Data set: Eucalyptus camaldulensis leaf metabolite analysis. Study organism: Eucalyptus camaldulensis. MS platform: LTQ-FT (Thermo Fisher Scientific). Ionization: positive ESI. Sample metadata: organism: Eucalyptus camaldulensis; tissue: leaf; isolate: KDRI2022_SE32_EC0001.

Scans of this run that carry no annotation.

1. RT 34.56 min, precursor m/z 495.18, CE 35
#m/e	Int.
333.18	999
275.15	609
261.08	491
423.14	317
257.13	118
375.15	93
334.15	63
315.20	49

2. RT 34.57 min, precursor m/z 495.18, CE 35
#m/e	Int.
333.14	999
275.12	575
261.10	456
423.15	363
257.11	122
375.23	101
334.15	76
315.13	61

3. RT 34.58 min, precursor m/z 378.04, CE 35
#m/e	Int.
309.97	999

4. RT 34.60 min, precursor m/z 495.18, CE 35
#m/e	Int.
333.16	999
275.13	551
261.08	493
423.14	301
375.17	110
257.11	99
334.30	59
315.13	44

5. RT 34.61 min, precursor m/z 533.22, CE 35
#m/e	Int.
365.17	999
239.15	595
401.15	116
221.10	96
515.22	67

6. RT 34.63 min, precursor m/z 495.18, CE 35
#m/e	Int.
333.18	999
275.13	571
261.09	477
423.12	323
257.11	114
375.19	108
334.23	74
315.24	48

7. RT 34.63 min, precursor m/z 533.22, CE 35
#m/e	Int.
365.10	999
239.12	690
221.09	126
371.17	116
515.26	104
401.01	99
489.46	86
391.06	40

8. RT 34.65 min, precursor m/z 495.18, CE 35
#m/e	Int.
333.15	999
275.15	652
261.17	519
423.25	300
375.19	132
257.06	113
334.21	68
315.24	54

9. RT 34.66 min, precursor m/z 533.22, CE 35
#m/e	Int.
239.14	999
365.13	467
400.96	166
221.28	147
371.19	85
515.30	64
347.24	47

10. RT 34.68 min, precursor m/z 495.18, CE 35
#m/e	Int.
333.14	999
275.11	656
261.08	552
423.10	305
375.23	143
257.11	142
334.21	96
315.16	55

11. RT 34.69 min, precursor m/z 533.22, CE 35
#m/e	Int.
239.13	999
365.12	353
221.14	181
371.15	151
347.17	130
391.12	119
401.20	113
515.29	87
400.56	48
279.00	41

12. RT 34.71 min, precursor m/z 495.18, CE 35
#m/e	Int.
333.13	999
275.14	615
261.07	486
423.13	299
375.22	139
257.17	123
334.10	61
315.17	48

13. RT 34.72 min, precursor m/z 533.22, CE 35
#m/e	Int.
239.18	999
347.14	368
365.19	296
391.08	287
401.04	181
221.18	179
371.15	158
515.30	100
489.23	83
279.22	41

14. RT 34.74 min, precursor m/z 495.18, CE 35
#m/e	Int.
333.15	999
275.12	619
261.07	490
423.13	344
375.26	111
257.16	103
334.21	63
315.17	42

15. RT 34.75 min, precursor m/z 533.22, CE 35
#m/e	Int.
239.16	999
347.09	468
365.21	392
371.25	341
221.19	234
391.17	229
515.23	213
401.03	200
395.34	93
383.20	70

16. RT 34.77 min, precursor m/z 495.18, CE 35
#m/e	Int.
333.15	999
275.11	652
261.14	517
423.13	344
375.22	119
257.17	108
334.18	65
315.11	55
449.22	50
409.11	42

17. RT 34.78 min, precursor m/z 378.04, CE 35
#m/e	Int.
309.97	999

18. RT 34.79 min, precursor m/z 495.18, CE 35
#m/e	Int.
333.15	999
275.15	677
261.10	518
423.21	420
375.20	115
257.10	113
334.22	71
315.17	55
449.20	47

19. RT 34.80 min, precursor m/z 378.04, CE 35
#m/e	Int.
309.97	999

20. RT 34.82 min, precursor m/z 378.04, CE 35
#m/e	Int.
309.96	999

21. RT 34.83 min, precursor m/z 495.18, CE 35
#m/e	Int.
333.15	999
275.12	804
423.20	597
261.10	426
375.22	86
257.09	83
334.25	71
347.20	54
315.10	43

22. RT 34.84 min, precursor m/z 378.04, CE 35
#m/e	Int.
309.99	999

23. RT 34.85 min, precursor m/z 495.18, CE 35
#m/e	Int.
333.15	999
275.10	694
423.15	572
261.08	374
334.28	85
375.11	71
257.11	68
424.20	49
347.23	40

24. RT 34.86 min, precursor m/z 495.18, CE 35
#m/e	Int.
333.18	999
275.14	763
423.12	576
261.09	360
347.22	58
334.26	56
257.22	55
375.23	52
424.28	47

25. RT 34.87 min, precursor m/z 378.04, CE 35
#m/e	Int.
309.93	999

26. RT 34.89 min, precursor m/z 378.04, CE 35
#m/e	Int.
309.98	999

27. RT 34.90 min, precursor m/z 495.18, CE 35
#m/e	Int.
333.16	999
275.16	828
423.13	721
261.10	358
334.20	80
347.19	65
257.04	60
375.19	58
424.28	56

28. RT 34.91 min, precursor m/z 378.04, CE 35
#m/e	Int.
309.96	999

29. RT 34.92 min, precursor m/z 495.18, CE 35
#m/e	Int.
333.14	999
275.14	756
423.14	625
261.15	367
347.19	99
369.28	90
375.24	82
334.18	67
424.16	54
257.22	51

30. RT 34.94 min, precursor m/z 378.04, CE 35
#m/e	Int.
309.98	999
